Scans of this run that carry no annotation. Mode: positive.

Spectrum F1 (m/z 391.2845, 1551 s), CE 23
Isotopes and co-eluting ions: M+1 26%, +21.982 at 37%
strong (>30%): 67.0365 72.0821 173.8058 179.7875 216.9358

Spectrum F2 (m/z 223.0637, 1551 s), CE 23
strong (>30%): 223.0638
medium (5-30%): 94.8625 201.0697 204.7837

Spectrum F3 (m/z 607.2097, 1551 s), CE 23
strong (>30%): 81.0846 343.0904 538.9286 600.5908

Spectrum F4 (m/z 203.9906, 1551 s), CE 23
strong (>30%): 203.9907
medium (5-30%): 46.9345 91.0907

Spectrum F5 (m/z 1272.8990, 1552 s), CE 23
strong (>30%): 148.9706 208.9691 287.7488 349.7868 860.8472 968.2845 1255.5626

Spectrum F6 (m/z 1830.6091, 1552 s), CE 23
strong (>30%): 219.1783 336.9347 761.1605 801.8683 803.7639 1155.8524

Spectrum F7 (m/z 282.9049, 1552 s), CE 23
strong (>30%): 68.0068 115.9307 227.8055

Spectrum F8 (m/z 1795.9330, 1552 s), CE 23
strong (>30%): 203.0703 224.6228 236.6023 633.2068 1476.4923 1506.7581

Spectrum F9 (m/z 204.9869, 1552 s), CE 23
strong (>30%): 204.9869
medium (5-30%): 88.9781 95.0092 117.1356

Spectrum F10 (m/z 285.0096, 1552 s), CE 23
strong (>30%): 80.8918 285.0108

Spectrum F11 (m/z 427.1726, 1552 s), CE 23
strong (>30%): 427.1729
medium (5-30%): 50.7225 75.6127 79.5583 136.6351 180.6239 253.3873 291.2909 377.7547

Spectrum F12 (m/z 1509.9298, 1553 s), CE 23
strong (>30%): 191.1314 218.9322 229.2571 350.7070 645.7212

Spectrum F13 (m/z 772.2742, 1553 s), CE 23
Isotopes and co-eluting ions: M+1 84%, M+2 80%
strong (>30%): 81.0763 138.1561 174.0395 184.9176 277.2769 363.1277 411.2986

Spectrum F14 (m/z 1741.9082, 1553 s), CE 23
strong (>30%): 171.1273 182.6726 197.3902 205.8210 448.0348 738.1771 809.8768 929.3771 1592.4082 1665.9656

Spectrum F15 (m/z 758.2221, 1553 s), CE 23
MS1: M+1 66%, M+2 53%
strong (>30%): 299.0616 355.0698 359.0288 429.0892 503.1066
medium (5-30%): 149.0449 167.0558 221.0849 225.0430 239.0946 281.0514 341.0197 415.0371 758.2239
weak (<5%): 82.0460 84.9360 113.0319 295.1034

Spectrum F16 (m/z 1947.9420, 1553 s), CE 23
strong (>30%): 196.8071 325.2367 339.3293 397.5054 784.7401 1030.7981 1070.4490 1531.6705 1737.5146 1749.1952 1798.5747

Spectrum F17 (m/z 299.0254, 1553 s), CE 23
strong (>30%): 51.0212 57.9796 180.8147 235.0212 291.0712

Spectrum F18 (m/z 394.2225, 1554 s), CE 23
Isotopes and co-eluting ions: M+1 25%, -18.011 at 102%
strong (>30%): 93.9218 111.9246 115.9766 202.2603

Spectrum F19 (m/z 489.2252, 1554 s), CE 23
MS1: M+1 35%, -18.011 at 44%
strong (>30%): 489.2253
medium (5-30%): 55.0629 283.1134 370.2133

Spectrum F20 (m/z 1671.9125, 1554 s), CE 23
strong (>30%): 168.8932 178.0269 202.1338 213.4899 232.3097 390.5058 399.7926 402.0376 1217.3538 1352.1814 1464.3822

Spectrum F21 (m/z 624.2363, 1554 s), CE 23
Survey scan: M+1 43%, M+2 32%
strong (>30%): 124.8750 186.1039 194.1520 231.2878 239.0942 256.8122 296.3196 347.9209 407.4567

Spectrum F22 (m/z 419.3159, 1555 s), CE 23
strong (>30%): 53.9274 61.0217 62.9260 88.9781 104.0020 216.1893 310.2732

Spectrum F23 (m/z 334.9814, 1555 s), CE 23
strong (>30%): 83.0179 162.8342 205.0237

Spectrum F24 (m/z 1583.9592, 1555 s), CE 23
strong (>30%): 152.4703 624.7775 759.1731 969.6065 1407.0553

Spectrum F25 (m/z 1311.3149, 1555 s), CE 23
strong (>30%): 227.1113 346.1284 362.6630 363.3400 833.5670 1076.8104 1288.4784

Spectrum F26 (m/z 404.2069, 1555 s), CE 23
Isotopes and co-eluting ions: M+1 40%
strong (>30%): 81.9735 88.9781 134.9056 170.9406 336.4083

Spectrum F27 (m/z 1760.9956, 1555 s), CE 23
strong (>30%): 179.7928 221.9530 324.5972 370.8942 397.4786 453.7756

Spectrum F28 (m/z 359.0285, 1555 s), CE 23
strong (>30%): 68.9353 69.8838 184.9869

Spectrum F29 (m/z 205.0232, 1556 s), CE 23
strong (>30%): 205.0233
medium (5-30%): 88.9779 121.9095

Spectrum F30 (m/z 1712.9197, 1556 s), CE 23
strong (>30%): 163.3808 164.7822 193.2139 264.7895 353.5396 464.6869 484.6360 1074.7920 1291.3003 1662.7454

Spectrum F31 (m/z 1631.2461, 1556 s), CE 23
strong (>30%): 158.7390 435.3844 509.0691 674.7234 820.0109 876.0624 929.5544 1451.7434

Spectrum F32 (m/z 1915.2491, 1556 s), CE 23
strong (>30%): 252.9438 301.1131 331.8361 394.3128 414.9323 613.7916

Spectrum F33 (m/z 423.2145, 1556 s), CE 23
strong (>30%): 423.2137
medium (5-30%): 97.0370 111.9156 126.9264 133.1758 154.8868 274.9241 319.1512 352.3696

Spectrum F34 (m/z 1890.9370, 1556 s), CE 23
strong (>30%): 186.5169 209.7531 267.3665 295.2468 360.5180 363.6472 369.9030 503.4313 1063.3378 1127.6005 1207.5211 1817.2682

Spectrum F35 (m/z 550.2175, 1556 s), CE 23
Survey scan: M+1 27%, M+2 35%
strong (>30%): 62.0241 71.5796 76.5825 77.2167 99.2729 147.7025 167.4611 269.1576 469.3174

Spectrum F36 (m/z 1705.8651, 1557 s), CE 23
strong (>30%): 166.7580 171.8657 253.7863 253.9784 266.0356 284.0165 534.8279 760.5806 976.2904

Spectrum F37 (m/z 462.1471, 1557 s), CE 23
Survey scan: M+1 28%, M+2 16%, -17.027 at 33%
strong (>30%): 58.4616 58.7439 59.1089 62.7956 64.3185 68.9293 84.3015 86.6398 136.2125 139.3104 161.9893 186.2166 210.3580 276.3486 279.3632 295.5849 338.5067 446.6192 449.5695

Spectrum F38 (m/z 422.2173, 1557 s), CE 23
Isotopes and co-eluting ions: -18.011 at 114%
strong (>30%): 66.9347 66.9809 70.9903 309.6636

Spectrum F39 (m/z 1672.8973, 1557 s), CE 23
strong (>30%): 219.0053 317.4300 592.5857 957.8588

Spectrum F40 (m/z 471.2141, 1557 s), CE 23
strong (>30%): 471.2143
medium (5-30%): 84.8961 159.9652 161.9189 176.0338 336.2910 358.9377 434.2770

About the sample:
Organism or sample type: Homo sapiens
Instrument: Thermo Orbitrap Exploris 240
Preparation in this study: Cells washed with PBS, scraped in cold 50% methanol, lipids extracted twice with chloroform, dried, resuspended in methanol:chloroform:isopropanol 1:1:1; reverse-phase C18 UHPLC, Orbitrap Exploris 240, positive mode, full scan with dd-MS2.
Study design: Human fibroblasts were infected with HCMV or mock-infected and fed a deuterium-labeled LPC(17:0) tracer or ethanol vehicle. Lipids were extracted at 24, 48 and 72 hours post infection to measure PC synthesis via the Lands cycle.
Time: 72 hours post infection
Strain: HFF-hTERT fibroblasts
Material: cultured fibroblast cells
Treatment: mock infection
Dataset: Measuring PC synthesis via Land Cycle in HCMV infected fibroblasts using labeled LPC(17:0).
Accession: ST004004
